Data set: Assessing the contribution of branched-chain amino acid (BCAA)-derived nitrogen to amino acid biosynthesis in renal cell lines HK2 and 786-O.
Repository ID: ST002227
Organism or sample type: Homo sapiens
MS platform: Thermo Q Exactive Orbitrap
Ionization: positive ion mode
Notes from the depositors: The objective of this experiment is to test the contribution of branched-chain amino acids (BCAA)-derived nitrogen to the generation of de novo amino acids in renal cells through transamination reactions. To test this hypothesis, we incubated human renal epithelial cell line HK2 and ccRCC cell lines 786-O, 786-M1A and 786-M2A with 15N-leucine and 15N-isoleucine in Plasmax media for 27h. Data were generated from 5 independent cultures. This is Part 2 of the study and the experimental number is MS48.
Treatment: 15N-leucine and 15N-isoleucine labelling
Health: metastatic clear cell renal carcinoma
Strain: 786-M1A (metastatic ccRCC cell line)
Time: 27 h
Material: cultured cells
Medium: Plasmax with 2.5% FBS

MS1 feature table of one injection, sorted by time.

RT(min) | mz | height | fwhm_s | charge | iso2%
1.81 | 123.040 | 3.4e5 | 21 | - | -
1.81 | 386.377 | 2.9e5 | 16 | - | -
1.81 | 158.081 | 2.8e5 | 13 | - | -
1.81 | 244.117 | 2.3e5 | 18 | - | -
1.81 | 160.096 | 1.9e5 | 11 | - | -
1.81 | 443.321 | 1.8e5 | 13 | - | -
1.81 | 145.097 | 1.4e5 | 18 | - | -
1.81 | 158.096 | 1.2e5 | 21 | - | -
1.81 | 317.180 | 1.2e5 | 12 | - | -
1.83 | 146.026 | 6.1e5 | 8 | - | -
1.83 | 453.186 | 5.4e5 | 9 | - | -
1.83 | 244.153 | 4.5e5 | 9 | - | -
1.83 | 324.090 | 4.4e5 | 9 | - | -
1.83 | 221.115 | 3.7e5 | 8 | - | -
1.83 | 275.102 | 3.7e5 | 22 | - | -
1.83 | 258.073 | 3.5e5 | 9 | - | -
1.83 | 305.123 | 3.4e5 | 8 | - | -
1.83 | 164.066 | 2.9e5 | 23 | - | -
1.83 | 125.070 | 2.6e5 | 18 | - | -
1.83 | 461.208 | 2.3e5 | 5 | - | -
1.83 | 234.133 | 2.2e5 | 28 | - | -
1.83 | 90.091 | 2.1e5 | 32 | - | -
1.83 | 332.199 | 1.2e5 | 18 | - | -
1.83 | 126.091 | 1.1e5 | 21 | - | -
1.83 | 427.153 | 1.1e5 | 12 | - | -
1.83 | 416.350 | 9.9e4 | 13 | - | -
1.86 | 86.060 | 9.1e5 | 22 | - | -
1.86 | 184.096 | 5.8e5 | 10 | - | -
1.86 | 100.075 | 4.2e5 | 21 | - | -
1.86 | 146.165 | 3.4e5 | 16 | - | -
1.86 | 232.039 | 2.7e5 | 9 | - | -
1.86 | 213.093 | 2.5e5 | 19 | - | -
1.86 | 274.164 | 2.1e5 | 10 | - | -
1.86 | 116.070 | 2.1e5 | 24 | - | -
1.86 | 128.070 | 2.1e5 | 19 | - | -
1.86 | 202.179 | 2.0e5 | 13 | - | -
1.86 | 146.081 | 1.9e5 | 13 | - | -
1.86 | 429.237 | 1.8e5 | 18 | - | -
1.86 | 88.112 | 1.7e5 | 19 | - | -
1.86 | 237.910 | 1.7e5 | 6 | - | -
1.86 | 142.086 | 1.7e5 | 22 | - | -
1.86 | 246.113 | 1.6e5 | 6 | - | -
1.86 | 196.063 | 1.4e5 | 5 | - | -
1.86 | 189.123 | 1.3e5 | 19 | - | -
1.86 | 417.223 | 1.3e5 | 21 | - | -
1.86 | 160.180 | 1.1e5 | 8 | - | -
1.86 | 172.109 | 1.0e5 | 6 | - | -
1.86 | 232.111 | 9.3e4 | 21 | - | -
1.86 | 171.104 | 8.9e4 | 12 | - | -
1.88 | 435.212 | 7.7e5 | 44 | - | -
1.88 | 193.094 | 5.4e5 | 16 | - | -
1.88 | 245.094 | 4.0e5 | 8 | - | -
1.88 | 125.107 | 2.4e5 | 19 | - | -
1.88 | 198.087 | 2.3e5 | 7 | - | -
1.88 | 182.102 | 2.1e5 | 9 | - | -
1.88 | 101.107 | 1.8e5 | 39 | - | -
1.88 | 115.123 | 1.7e5 | 32 | - | -
1.88 | 383.329 | 1.5e5 | 21 | - | -
1.88 | 102.074 | 1.3e5 | 13 | - | -
1.88 | 209.068 | 9.4e4 | 8 | - | -
1.90 | 212.084 | 3.3e5 | 22 | - | -
1.90 | 212.105 | 3.3e5 | 19 | - | -
1.90 | 212.086 | 2.3e5 | 15 | - | -
1.90 | 165.075 | 1.7e5 | 8 | - | -
1.90 | 345.085 | 1.4e5 | 8 | - | -
1.90 | 365.319 | 1.2e5 | 27 | - | -
1.90 | 462.144 | 1.1e5 | 50 | - | -
1.92 | 157.169 | 7.9e5 | 43 | - | -
1.92 | 180.044 | 3.2e5 | 26 | - | -
1.92 | 315.157 | 3.0e5 | 15 | - | -
1.92 | 445.163 | 2.6e5 | 18 | - | -
1.92 | 139.050 | 2.0e5 | 32 | - | -
1.92 | 187.057 | 2.0e5 | 9 | - | -
1.92 | 276.179 | 1.9e5 | 17 | - | -
1.92 | 101.115 | 1.7e5 | 29 | - | -
1.92 | 322.153 | 1.3e5 | 18 | - | -
1.92 | 385.345 | 1.2e5 | 8 | - | -
1.92 | 422.325 | 1.1e5 | 21 | - | -
1.92 | 419.314 | 1.1e5 | 44 | - | -
1.92 | 128.143 | 1.0e5 | 43 | - | -
1.92 | 211.168 | 8.1e4 | 14 | - | -
1.94 | 235.079 | 8.8e5 | 22 | 1 | -
1.94 | 98.984 | 6.5e5 | 10 | - | -
1.94 | 236.072 | 5.4e5 | 21 | - | -
1.94 | 346.030 | 2.6e5 | 64 | - | -
1.94 | 344.033 | 2.2e5 | 56 | - | -
1.97 | 275.135 | 1.6e5 | 34 | - | -
1.99 | 309.202 | 2.0e5 | 46 | - | -
1.99 | 202.921 | 2.0e5 | 24 | - | -
1.99 | 268.892 | 1.3e5 | 21 | - | -
1.99 | 129.127 | 9.1e4 | 17 | - | -
1.99 | 116.107 | 8.8e4 | 42 | - | -
2.01 | 273.089 | 3.2e5 | 27 | - | -
2.01 | 219.112 | 2.3e5 | 15 | - | -
2.01 | 322.270 | 1.2e5 | 14 | - | -
2.01 | 562.340 | 1.1e5 | 19 | - | -
2.01 | 437.211 | 1.0e5 | 9 | - | -
2.01 | 185.088 | 9.3e4 | 14 | - | -
2.03 | 298.273 | 4.7e5 | 33 | 1 | -
2.03 | 282.278 | 4.0e5 | 28 | - | -
